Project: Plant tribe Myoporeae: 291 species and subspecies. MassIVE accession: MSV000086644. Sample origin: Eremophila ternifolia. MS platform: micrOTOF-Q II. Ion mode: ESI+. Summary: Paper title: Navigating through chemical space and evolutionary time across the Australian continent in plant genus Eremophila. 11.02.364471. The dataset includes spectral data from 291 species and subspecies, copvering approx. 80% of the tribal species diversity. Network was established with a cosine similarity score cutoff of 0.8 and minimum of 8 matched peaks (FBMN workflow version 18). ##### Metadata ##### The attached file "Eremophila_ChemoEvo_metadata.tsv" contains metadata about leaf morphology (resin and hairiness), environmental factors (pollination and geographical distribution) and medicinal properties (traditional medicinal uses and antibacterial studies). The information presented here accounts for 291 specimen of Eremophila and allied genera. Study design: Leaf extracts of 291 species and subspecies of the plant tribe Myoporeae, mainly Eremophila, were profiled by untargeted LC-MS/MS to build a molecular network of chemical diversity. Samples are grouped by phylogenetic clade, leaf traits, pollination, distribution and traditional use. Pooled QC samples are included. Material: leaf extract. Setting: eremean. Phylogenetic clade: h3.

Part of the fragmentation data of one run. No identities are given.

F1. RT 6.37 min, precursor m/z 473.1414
85.0291 (3) 109.0266 (3) 123.0425 (5) 131.0471 (4) 149.0604 (12) 150.0549 (3) 163.0392 (100) 164.0424 (12) 181.0503 (3) 283.0995 (6) 307.0804 (7) 308.0821 (3) 311.0932 (5) 325.0933 (5)

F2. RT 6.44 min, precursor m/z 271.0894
77.0399 (22) 79.0544 (14) 80.0590 (3) 91.0547 (37) 93.0696 (80) 94.0716 (5) 95.0459 (5) 103.0540 (93) 104.0570 (10) 105.0341 (37) 121.0644 (100) 122.0679 (9) 131.0489 (10) 149.0577 (8)

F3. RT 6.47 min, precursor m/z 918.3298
121.0630 (4) 131.0473 (7) 149.0605 (14) 253.0870 (29) 254.0929 (5) 271.0960 (100) 272.1015 (17) 273.1040 (2) 415.1418 (9) 416.1462 (3) 433.1504 (43) 434.1564 (13) 468.1875 (50) 469.1906 (15)

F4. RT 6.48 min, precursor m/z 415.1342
69.0324 (6) 77.0388 (6) 81.0329 (6) 85.0264 (5) 93.0680 (6) 105.0335 (100) 106.0366 (12) 121.0655 (17) 127.0364 (4) 131.0505 (49) 132.0526 (12) 149.0613 (10) 253.0839 (4) 293.0978 (6)

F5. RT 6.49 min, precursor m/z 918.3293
121.0638 (4) 131.0490 (6) 149.0594 (17) 253.0863 (34) 254.0879 (5) 271.0964 (100) 272.1015 (19) 415.1382 (8) 416.1378 (5) 433.1482 (48) 434.1535 (11) 468.1884 (55) 469.1936 (14) 470.1898 (4)

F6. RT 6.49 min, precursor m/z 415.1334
77.0378 (9) 81.0332 (3) 93.0691 (3) 105.0336 (100) 106.0401 (9) 113.0188 (3) 121.0625 (11) 127.0427 (3) 131.0503 (60) 132.0517 (5) 149.0618 (10) 201.0887 (3) 253.0842 (4) 293.1021 (5)

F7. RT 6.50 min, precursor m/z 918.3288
121.0665 (3) 131.0499 (4) 149.0598 (12) 253.0862 (28) 254.0872 (6) 271.0959 (100) 272.1016 (14) 415.1452 (9) 433.1490 (46) 434.1479 (14) 435.1521 (3) 468.1858 (53) 469.1902 (14) 470.1938 (3)

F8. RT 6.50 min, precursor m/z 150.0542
65.0367 (4) 77.0382 (100) 78.0438 (13) 79.0517 (8) 81.0326 (4) 91.0541 (69) 92.0623 (5) 93.0708 (16) 95.0504 (12) 103.0533 (26) 105.0429 (9) 121.0644 (5)

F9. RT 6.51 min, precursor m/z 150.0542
65.0398 (8) 77.0379 (100) 78.0418 (8) 79.0543 (5) 80.0684 (4) 81.0323 (4) 91.0540 (51) 92.0581 (4) 93.0710 (14) 95.0490 (12) 103.0539 (15) 104.0587 (4) 105.0491 (4) 121.0647 (5)

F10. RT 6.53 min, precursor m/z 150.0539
53.0376 (3) 65.0387 (4) 77.0385 (100) 78.0450 (8) 79.0541 (4) 81.0334 (10) 91.0544 (73) 92.0623 (3) 93.0689 (12) 95.0494 (6) 103.0533 (20) 104.0682 (4) 105.0463 (8) 121.0676 (5)

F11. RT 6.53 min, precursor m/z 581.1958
105.0331 (6) 121.0622 (6) 127.0391 (9) 131.0493 (100) 132.0534 (15) 145.0514 (4) 149.0598 (33) 173.0464 (10) 253.0848 (23) 254.0883 (5) 254.1387 (3) 293.1023 (12) 294.1038 (4) 311.1055 (4)

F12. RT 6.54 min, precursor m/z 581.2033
105.0374 (3) 121.0647 (9) 127.0396 (9) 128.0686 (4) 131.0501 (100) 132.0503 (11) 149.0615 (30) 150.0619 (7) 173.0470 (16) 191.0553 (7) 251.1024 (3) 253.0852 (28) 293.1010 (20) 311.1138 (5)

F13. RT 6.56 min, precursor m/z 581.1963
93.0722 (5) 105.0337 (13) 127.0370 (10) 131.0502 (100) 132.0505 (12) 149.0588 (37) 150.0641 (6) 173.0491 (15) 191.0562 (4) 253.0866 (33) 254.0841 (9) 257.0752 (4) 293.1000 (19) 294.1007 (4)

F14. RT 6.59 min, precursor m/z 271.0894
77.0384 (34) 79.0542 (21) 91.0547 (39) 93.0696 (98) 94.0729 (5) 95.0502 (5) 103.0539 (91) 104.0568 (11) 105.0347 (34) 106.0363 (3) 121.0649 (100) 122.0682 (7) 131.0486 (8) 149.0602 (9)

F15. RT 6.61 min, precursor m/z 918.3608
121.0648 (3) 131.0493 (4) 149.0613 (16) 253.0855 (32) 254.0943 (4) 271.0958 (100) 272.0985 (16) 415.1387 (8) 416.1400 (3) 433.1519 (37) 434.1553 (13) 468.1854 (55) 469.1895 (15) 470.1912 (3)

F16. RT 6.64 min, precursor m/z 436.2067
85.0282 (21) 93.0679 (44) 95.0849 (12) 103.0528 (43) 104.0570 (19) 105.0305 (23) 107.0855 (20) 121.0651 (100) 122.0665 (29) 127.0386 (27) 131.0515 (18) 135.1154 (37) 149.0589 (25) 150.0632 (18)

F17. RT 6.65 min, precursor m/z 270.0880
77.0382 (34) 79.0549 (18) 81.0371 (4) 87.0070 (4) 91.0538 (34) 92.0567 (3) 93.0700 (68) 103.0546 (78) 104.0567 (8) 105.0336 (27) 121.0644 (100) 122.0649 (4) 131.0485 (8) 149.0606 (10)

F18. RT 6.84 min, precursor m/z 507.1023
93.0749 (8) 163.0386 (91) 164.0382 (19) 164.0940 (6) 307.0937 (8) 325.0900 (12) 331.0775 (100) 332.0767 (19) 507.1025 (6)

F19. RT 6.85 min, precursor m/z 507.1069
121.1041 (4) 122.1182 (5) 127.0412 (5) 163.0374 (100) 164.0420 (21) 166.0381 (4) 181.0492 (11) 219.0939 (4) 307.0851 (11) 325.0977 (8) 326.0830 (7) 331.0804 (79) 332.0821 (17) 333.0748 (4)

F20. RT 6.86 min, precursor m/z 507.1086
91.0599 (3) 139.8520 (3) 159.0344 (4) 163.0388 (74) 164.0437 (9) 195.1044 (5) 307.0803 (5) 325.0972 (4) 331.0819 (100) 331.1844 (8) 332.0889 (10) 333.0833 (3)

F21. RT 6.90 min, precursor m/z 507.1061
69.0329 (2) 147.0395 (5) 163.0381 (44) 164.0466 (8) 181.0453 (5) 195.0865 (3) 196.1023 (2) 203.1389 (4) 307.0841 (4) 325.0954 (4) 331.0808 (100) 332.0858 (19) 333.0916 (2)

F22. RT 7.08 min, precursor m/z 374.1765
85.0281 (20) 127.0383 (4) 135.0880 (4) 138.0484 (5) 139.0312 (5) 145.0492 (9) 154.0632 (24) 163.0747 (58) 165.0612 (5) 180.0844 (9) 195.1036 (100) 195.1847 (5) 196.1068 (12) 197.0986 (5)

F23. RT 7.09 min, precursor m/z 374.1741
85.0287 (16) 97.0368 (4) 107.0486 (13) 127.0431 (5) 135.0829 (4) 145.0544 (8) 154.0638 (24) 163.0756 (52) 164.0808 (14) 165.0563 (5) 167.0487 (5) 180.0823 (18) 195.1026 (100) 196.1056 (12)

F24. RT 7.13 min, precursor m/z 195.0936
66.0415 (9) 77.0381 (15) 91.0509 (7) 93.0342 (14) 103.0548 (28) 105.0732 (10) 107.0486 (10) 111.0437 (18) 115.0540 (8) 120.0592 (9) 135.0799 (8) 139.0396 (74) 154.0632 (100) 155.0649 (9)

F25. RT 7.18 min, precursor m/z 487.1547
93.0708 (9) 105.0705 (7) 123.0431 (12) 127.0359 (10) 137.0595 (16) 149.0587 (31) 167.0691 (59) 168.0720 (11) 177.0537 (100) 178.0577 (16) 297.1121 (28) 307.0916 (9) 325.1013 (29) 339.1086 (7)

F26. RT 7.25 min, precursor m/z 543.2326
81.0703 (11) 121.0997 (20) 123.1165 (47) 149.0616 (10) 149.0932 (19) 151.1116 (18) 167.1082 (11) 169.1233 (100) 170.1318 (12) 175.0365 (20) 177.0548 (89) 311.1573 (12) 331.1731 (59) 489.2040 (21)

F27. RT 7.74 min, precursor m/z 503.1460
163.0371 (17) 177.0545 (100) 178.0557 (17) 193.0394 (6) 247.1207 (4) 259.0920 (5) 321.0989 (5)

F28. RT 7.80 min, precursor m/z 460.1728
85.0276 (67) 87.0070 (25) 97.0277 (22) 105.0186 (42) 109.0280 (42) 121.0634 (39) 127.0379 (100) 131.0483 (30) 145.0488 (48) 149.0572 (19) 159.0279 (31) 195.1026 (96) 196.1019 (19) 231.0498 (22)

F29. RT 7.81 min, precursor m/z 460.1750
85.0275 (57) 93.0720 (19) 97.0280 (20) 103.0557 (34) 105.0175 (43) 109.0306 (26) 121.0640 (80) 127.0391 (63) 131.0498 (41) 145.0485 (71) 149.0587 (53) 159.0282 (39) 163.0775 (20) 195.1014 (100)

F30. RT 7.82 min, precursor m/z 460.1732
85.0288 (34) 93.0720 (10) 103.0544 (37) 105.0170 (21) 109.0270 (20) 121.0644 (100) 127.0394 (58) 131.0492 (41) 145.0494 (30) 149.0606 (59) 159.0298 (22) 195.1028 (48) 196.1089 (11) 231.0510 (18)

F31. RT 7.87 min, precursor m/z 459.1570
85.0263 (18) 93.0694 (19) 103.0538 (58) 105.0165 (11) 109.0280 (8) 121.0640 (100) 122.0695 (10) 127.0385 (17) 131.0491 (56) 132.0492 (6) 145.0516 (9) 149.0594 (63) 195.1021 (20) 231.0495 (6)

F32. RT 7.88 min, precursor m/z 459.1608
79.0533 (8) 85.0288 (11) 93.0703 (23) 103.0540 (51) 105.0157 (7) 121.0642 (100) 122.0687 (18) 127.0373 (18) 131.0486 (64) 145.0469 (12) 149.0589 (76) 150.0647 (9) 159.0297 (8) 195.1003 (18)

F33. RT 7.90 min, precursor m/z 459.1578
85.0275 (12) 93.0697 (20) 103.0543 (43) 104.0539 (8) 105.0185 (12) 121.0646 (100) 122.0671 (9) 127.0400 (11) 131.0476 (52) 132.0556 (7) 145.0518 (8) 149.0600 (62) 150.0630 (7) 195.1009 (11)

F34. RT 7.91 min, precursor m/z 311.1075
69.0339 (9) 81.0342 (5) 85.0275 (12) 87.0413 (3) 97.0291 (4) 99.0493 (4) 103.0539 (37) 127.0454 (3) 131.0477 (100) 132.0523 (17) 133.0501 (3) 149.0581 (52) 150.0832 (5) 163.0338 (5)

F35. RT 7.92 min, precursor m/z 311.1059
69.0329 (7) 73.0277 (2) 81.0712 (2) 85.0285 (17) 97.0296 (6) 103.0538 (38) 104.0549 (5) 109.0271 (3) 115.0357 (2) 127.0523 (4) 131.0490 (100) 132.0521 (6) 149.0597 (55) 150.0619 (8)

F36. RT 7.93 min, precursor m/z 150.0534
77.0379 (20) 78.0455 (3) 79.0539 (3) 91.0547 (7) 93.0731 (4) 95.0479 (7) 103.0544 (100) 104.0575 (5) 131.0508 (15)

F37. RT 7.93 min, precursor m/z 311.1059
69.0324 (7) 81.0341 (4) 85.0273 (16) 97.0287 (7) 103.0536 (37) 104.0571 (7) 127.0358 (6) 131.0493 (100) 132.0534 (14) 149.0598 (50) 150.0625 (6)

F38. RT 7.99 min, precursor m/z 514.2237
97.0395 (5) 97.0646 (6) 149.0601 (33) 167.0695 (100) 168.0722 (20) 232.1445 (5)

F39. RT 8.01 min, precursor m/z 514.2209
93.0685 (4) 121.0670 (5) 149.0607 (19) 167.0696 (100) 168.0752 (10) 169.0817 (3)

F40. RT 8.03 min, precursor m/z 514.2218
93.0711 (4) 121.0652 (7) 139.0795 (2) 149.0590 (24) 150.0659 (2) 167.0704 (100) 168.0734 (12)

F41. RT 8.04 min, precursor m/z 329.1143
69.0345 (5) 77.0416 (8) 79.0531 (7) 85.0302 (11) 91.0526 (12) 93.0702 (43) 95.0863 (6) 97.0303 (5) 121.0643 (93) 127.0361 (6) 149.0611 (52) 150.0642 (7) 167.0684 (100) 168.0739 (9)

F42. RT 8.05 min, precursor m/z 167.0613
65.0377 (5) 69.0692 (5) 77.0393 (100) 78.0430 (8) 79.0537 (12) 81.0332 (16) 91.0545 (83) 92.0600 (7) 93.0701 (55) 94.0399 (5) 94.0702 (13) 95.0480 (14) 105.0452 (17) 121.0692 (6)

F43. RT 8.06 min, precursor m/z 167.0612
65.0368 (8) 67.0558 (9) 77.0381 (100) 78.0454 (11) 81.0325 (10) 91.0540 (82) 92.0571 (8) 93.0703 (74) 95.0109 (8) 95.0468 (11) 103.0546 (15) 105.0432 (18) 121.0663 (12) 131.0473 (6)

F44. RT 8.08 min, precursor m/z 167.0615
77.0383 (100) 78.0430 (8) 79.0534 (12) 81.0309 (10) 91.0538 (90) 92.0558 (11) 93.0698 (63) 94.0714 (8) 95.0483 (18) 97.0631 (5) 103.0550 (10) 105.0425 (15) 121.0626 (10) 131.0478 (5)

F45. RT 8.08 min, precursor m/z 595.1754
105.0363 (3) 131.0482 (21) 145.0268 (4) 149.0576 (2) 163.0387 (100) 164.0455 (11) 181.0554 (5) 253.0824 (9) 307.0798 (8) 325.0928 (15) 326.0890 (3) 364.8135 (2) 455.1403 (2)

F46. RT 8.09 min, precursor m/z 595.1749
105.0326 (3) 131.0497 (13) 149.0623 (4) 163.0383 (100) 164.0424 (5) 181.0477 (6) 253.0821 (7) 307.0788 (9) 325.0919 (14) 326.0956 (3)

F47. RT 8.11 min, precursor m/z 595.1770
105.0340 (5) 131.0506 (11) 149.0601 (2) 163.0379 (100) 164.0407 (12) 181.0477 (9) 253.0814 (5) 307.0813 (9) 325.0898 (19) 326.0901 (2)

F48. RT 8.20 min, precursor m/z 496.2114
105.0682 (13) 106.0769 (5) 107.0485 (5) 123.0792 (24) 133.0655 (35) 134.0632 (6) 149.0582 (15) 151.0754 (100) 152.0856 (11) 169.0855 (14) 313.1198 (5) 341.1183 (7)

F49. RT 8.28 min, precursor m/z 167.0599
65.0344 (6) 67.0562 (14) 77.0376 (100) 78.0415 (10) 79.0533 (10) 81.0318 (16) 91.0538 (78) 92.0559 (8) 93.0691 (49) 95.0146 (6) 95.0487 (13) 103.0624 (7) 105.0471 (6) 121.0642 (15)

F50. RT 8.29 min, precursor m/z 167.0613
77.0382 (100) 78.0439 (7) 79.0530 (6) 81.0334 (15) 91.0540 (75) 92.0600 (10) 93.0704 (66) 95.0477 (13) 97.0684 (5) 103.0548 (4) 105.0437 (7) 107.0498 (6) 121.0643 (16) 131.0470 (7)

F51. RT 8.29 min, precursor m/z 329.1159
69.0332 (4) 77.0411 (4) 81.0318 (3) 85.0266 (14) 91.0578 (4) 93.0704 (40) 107.0471 (3) 121.0650 (100) 122.0662 (7) 127.0368 (4) 149.0583 (61) 150.0663 (6) 167.0706 (88) 168.0724 (9)

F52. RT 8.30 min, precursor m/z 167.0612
65.0403 (5) 77.0382 (100) 78.0430 (9) 79.0529 (8) 81.0327 (14) 91.0543 (80) 92.0609 (4) 93.0700 (62) 94.0735 (4) 95.0109 (4) 95.0491 (10) 103.0529 (8) 105.0446 (15) 121.0633 (12)

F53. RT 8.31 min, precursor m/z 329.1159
69.0355 (4) 77.0371 (5) 81.0333 (4) 85.0284 (14) 91.0545 (8) 93.0696 (43) 94.0736 (4) 95.0854 (4) 121.0644 (80) 122.0701 (6) 149.0587 (60) 150.0613 (6) 167.0699 (100) 168.0721 (11)

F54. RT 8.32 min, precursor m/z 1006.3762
149.0592 (4) 167.0694 (56) 168.0721 (5) 297.1098 (5) 329.1219 (100) 330.1257 (16) 331.1312 (2) 495.1840 (5) 512.2117 (9) 513.2128 (3)

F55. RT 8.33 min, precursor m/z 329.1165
69.0333 (7) 77.0372 (7) 79.0522 (3) 81.0348 (4) 85.0270 (10) 91.0534 (10) 93.0699 (51) 95.0847 (4) 121.0644 (92) 122.0687 (7) 149.0596 (63) 150.0635 (5) 167.0697 (100) 168.0731 (10)

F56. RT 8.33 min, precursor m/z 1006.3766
149.0590 (4) 167.0701 (52) 168.0737 (4) 297.1106 (5) 329.1219 (100) 330.1241 (15) 495.1847 (5) 512.2123 (8) 513.2190 (2)

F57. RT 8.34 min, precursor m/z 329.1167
69.0329 (5) 77.0381 (5) 79.0532 (4) 81.0340 (4) 85.0282 (13) 91.0546 (8) 93.0697 (43) 94.0722 (4) 121.0644 (89) 122.0676 (7) 149.0596 (58) 150.0640 (5) 167.0701 (100) 168.0730 (8)

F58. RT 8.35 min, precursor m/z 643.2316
121.0633 (6) 131.0485 (2) 149.0594 (100) 150.0625 (10) 167.0698 (76) 168.0725 (8) 311.1141 (6)

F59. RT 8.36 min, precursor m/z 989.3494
149.0591 (28) 150.0619 (3) 167.0696 (100) 168.0730 (12) 297.1126 (9) 298.1179 (3) 311.1118 (5) 329.1225 (82) 330.1276 (14) 331.1261 (2) 491.1745 (6) 495.1876 (2)

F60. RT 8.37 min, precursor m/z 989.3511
149.0597 (20) 150.0629 (2) 167.0703 (100) 168.0718 (8) 297.1133 (9) 298.1140 (2) 311.1097 (4) 329.1229 (74) 330.1259 (12) 331.1292 (2) 491.1721 (4)

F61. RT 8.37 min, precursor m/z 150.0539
65.0382 (4) 77.0383 (100) 78.0443 (15) 79.0528 (6) 81.0333 (10) 91.0539 (74) 92.0585 (7) 93.0705 (17) 95.0488 (9) 103.0533 (12) 105.0452 (9) 121.0655 (14) 131.0490 (25) 134.0364 (11)

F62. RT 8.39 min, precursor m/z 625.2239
93.0716 (6) 121.0666 (7) 127.0386 (5) 131.0464 (8) 145.0456 (3) 149.0592 (100) 150.0649 (9) 165.0525 (4) 167.0726 (38) 168.0701 (6) 195.0582 (5) 293.1024 (19) 311.1164 (9) 459.1729 (4)

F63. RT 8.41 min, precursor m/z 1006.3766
149.0585 (4) 167.0703 (51) 168.0732 (4) 297.1125 (5) 329.1229 (100) 330.1260 (15) 331.1299 (3) 495.1836 (5) 512.2111 (8) 513.2178 (2)

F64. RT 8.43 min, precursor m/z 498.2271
81.0706 (8) 95.0840 (7) 105.0670 (13) 123.0821 (14) 123.1641 (5) 133.0649 (24) 151.0762 (100) 169.0886 (5) 191.0586 (8)

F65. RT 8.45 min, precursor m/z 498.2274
81.0721 (4) 95.0849 (8) 105.0695 (14) 123.0809 (19) 133.0658 (16) 134.0696 (4) 145.0452 (4) 151.0748 (100) 152.0788 (13) 169.0828 (9)

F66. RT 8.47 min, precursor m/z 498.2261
105.0701 (17) 123.0838 (18) 133.0653 (25) 151.0764 (100) 152.0798 (26) 163.0450 (5) 163.0777 (5) 169.0833 (10)

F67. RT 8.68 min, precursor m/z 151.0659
65.0389 (9) 67.0541 (14) 69.0318 (7) 77.0377 (24) 78.0382 (7) 79.0549 (31) 80.0608 (12) 91.0528 (9) 103.0530 (14) 107.0480 (56) 108.0551 (61) 121.0670 (11) 122.0793 (9) 123.0792 (100)

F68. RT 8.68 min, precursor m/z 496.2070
79.0512 (2) 95.0841 (2) 105.0697 (16) 121.0653 (4) 123.0803 (28) 124.0835 (3) 131.0469 (4) 133.0652 (45) 134.0679 (6) 149.0608 (9) 151.0754 (100) 152.0771 (12) 169.0862 (5) 295.1382 (2)

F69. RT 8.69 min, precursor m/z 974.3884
133.0653 (93) 134.0711 (9) 151.0751 (100) 152.0780 (10) 167.0683 (9) 169.0892 (12) 313.1284 (27) 314.1360 (7) 317.1388 (24) 331.1424 (26) 479.1895 (56) 480.1954 (16) 496.2129 (28) 497.2199 (9)

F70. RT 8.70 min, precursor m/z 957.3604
105.0713 (2) 123.0811 (3) 133.0647 (85) 134.0696 (7) 151.0743 (100) 152.0786 (13) 169.0863 (13) 295.1184 (3) 311.1093 (4) 313.1269 (29) 314.1289 (4) 317.1377 (9) 331.1370 (12) 479.1893 (7)

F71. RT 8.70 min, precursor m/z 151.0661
67.0541 (16) 77.0386 (24) 79.0537 (28) 91.0532 (11) 93.0713 (9) 95.0505 (11) 103.0549 (10) 105.0674 (14) 107.0501 (72) 108.0569 (89) 109.0585 (9) 121.0647 (17) 122.0708 (16) 123.0802 (100)

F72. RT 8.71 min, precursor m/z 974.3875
133.0647 (100) 134.0674 (9) 151.0756 (92) 152.0789 (8) 169.0859 (16) 313.1281 (32) 317.1373 (22) 318.1454 (6) 329.1282 (7) 331.1371 (30) 479.1937 (53) 480.1953 (18) 496.2179 (34) 497.2157 (13)

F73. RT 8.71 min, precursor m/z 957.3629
133.0648 (85) 134.0667 (10) 149.0618 (2) 151.0755 (100) 152.0781 (7) 169.0852 (12) 295.1152 (3) 311.1111 (4) 313.1275 (23) 314.1370 (3) 317.1390 (8) 331.1364 (11) 332.1347 (2) 479.1894 (7)

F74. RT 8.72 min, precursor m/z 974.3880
133.0649 (90) 134.0680 (9) 151.0749 (100) 152.0786 (7) 169.0843 (12) 299.1230 (5) 311.1127 (6) 313.1275 (31) 317.1362 (27) 331.1363 (25) 479.1883 (57) 480.1914 (17) 496.2144 (31) 497.2169 (10)

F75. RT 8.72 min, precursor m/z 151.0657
67.0547 (16) 77.0380 (23) 79.0543 (27) 81.0316 (9) 91.0537 (11) 95.0855 (7) 103.0543 (13) 105.0687 (14) 107.0478 (81) 108.0567 (72) 121.0665 (16) 122.0743 (8) 123.0807 (100) 124.0827 (7)

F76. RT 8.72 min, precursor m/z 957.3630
133.0646 (92) 134.0676 (7) 151.0753 (100) 152.0777 (9) 169.0847 (16) 295.1169 (3) 299.1305 (2) 311.1094 (4) 313.1281 (22) 314.1264 (4) 317.1384 (7) 331.1398 (11) 479.1869 (9) 480.1937 (2)

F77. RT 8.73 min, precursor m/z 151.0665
67.0550 (13) 77.0379 (24) 79.0541 (23) 80.0253 (8) 81.0691 (8) 91.0538 (11) 105.0698 (10) 107.0489 (71) 108.0568 (82) 109.0611 (8) 121.0644 (15) 122.0717 (10) 123.0799 (100) 124.0816 (11)

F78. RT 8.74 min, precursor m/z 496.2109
79.0514 (2) 95.0858 (4) 105.0687 (23) 107.0464 (3) 123.0797 (21) 133.0644 (47) 134.0686 (5) 149.0597 (8) 151.0753 (100) 152.0771 (10) 169.0877 (4) 313.1265 (2)

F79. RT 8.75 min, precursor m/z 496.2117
105.0694 (15) 106.0716 (2) 109.0670 (2) 123.0795 (22) 131.0524 (2) 133.0652 (38) 134.0681 (4) 149.0601 (8) 151.0753 (100) 152.0796 (9) 169.0854 (8) 170.0867 (3)

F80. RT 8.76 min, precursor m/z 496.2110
95.0849 (3) 105.0693 (22) 123.0794 (25) 124.0828 (2) 131.0473 (3) 133.0651 (50) 134.0665 (7) 149.0594 (7) 151.0753 (100) 152.0792 (10) 169.0842 (9) 295.1144 (2) 313.1256 (3)

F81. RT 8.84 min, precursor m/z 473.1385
64.9080 (3) 109.0256 (3) 131.0484 (5) 145.0256 (3) 149.0546 (17) 163.0392 (100) 164.0402 (10) 283.0929 (6) 301.7693 (3) 307.0793 (10) 308.0824 (3) 311.0842 (7) 325.1039 (4) 352.1580 (3)

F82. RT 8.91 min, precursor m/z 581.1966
121.0719 (6) 127.0414 (9) 131.0478 (100) 132.0500 (9) 149.0623 (23) 151.0637 (7) 173.0581 (10) 191.0490 (8) 203.1568 (6) 253.0842 (17) 254.0931 (6) 293.1050 (13) 294.1311 (7) 438.2330 (9)

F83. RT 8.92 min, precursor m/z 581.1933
105.0345 (6) 127.0364 (11) 131.0479 (100) 132.0507 (8) 147.0487 (7) 149.0603 (25) 150.0654 (6) 173.0445 (12) 191.0517 (5) 253.0860 (21) 254.0938 (12) 293.0993 (7) 420.2316 (7) 438.2299 (10)

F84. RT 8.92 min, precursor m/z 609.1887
105.0321 (5) 131.0450 (12) 163.0445 (4) 177.0567 (100) 178.0631 (6) 179.0631 (5) 254.0928 (5) 321.1127 (8) 325.2546 (4) 339.0922 (13) 339.1349 (10) 340.1183 (5) 341.1666 (5) 487.1793 (4)

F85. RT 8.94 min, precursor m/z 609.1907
105.0311 (5) 131.0459 (16) 146.0230 (6) 177.0536 (100) 178.0591 (11) 195.0792 (7) 253.0847 (11) 307.0876 (6) 321.0931 (11) 339.1120 (19) 340.1035 (6)

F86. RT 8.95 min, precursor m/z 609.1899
105.0320 (5) 131.0536 (19) 163.0398 (5) 177.0529 (100) 178.0575 (11) 178.0892 (6) 195.0625 (6) 253.0947 (8) 283.3189 (5) 339.1103 (18) 353.8954 (5)

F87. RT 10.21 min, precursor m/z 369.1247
126.0347 (5) 135.0436 (100) 136.0441 (11) 149.0257 (6) 151.0783 (9) 159.0770 (5) 165.0533 (23) 219.1049 (7) 339.1154 (18) 369.1300 (8)

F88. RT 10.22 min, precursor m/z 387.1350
135.0465 (25) 149.0225 (13) 151.0746 (19) 157.0668 (18) 165.0559 (100) 166.0560 (10) 201.0563 (27) 205.0826 (8) 217.0807 (18) 219.0885 (8) 281.1183 (8) 298.0789 (10) 321.1078 (13) 351.1202 (10)

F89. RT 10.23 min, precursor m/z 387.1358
135.0450 (30) 149.0198 (11) 151.0736 (20) 157.0643 (12) 165.0543 (100) 166.0584 (6) 167.0656 (5) 189.0802 (6) 201.0516 (11) 217.0857 (12) 298.0806 (7) 310.1129 (5) 321.1118 (5) 333.1061 (5)

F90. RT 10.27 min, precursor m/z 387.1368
135.0434 (24) 136.0462 (6) 149.0218 (9) 151.0752 (15) 157.0653 (7) 165.0547 (100) 166.0559 (10) 167.0628 (5) 187.0730 (6) 201.0531 (10) 217.0835 (10) 298.0780 (8) 321.1083 (7) 339.1228 (8)

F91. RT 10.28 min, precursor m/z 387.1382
135.0446 (17) 136.0482 (5) 149.0248 (7) 151.0756 (14) 157.0640 (7) 165.0544 (100) 166.0583 (11) 187.0745 (7) 189.0901 (5) 201.0532 (7) 203.0686 (5) 205.0945 (5) 217.0869 (10) 339.1196 (7)
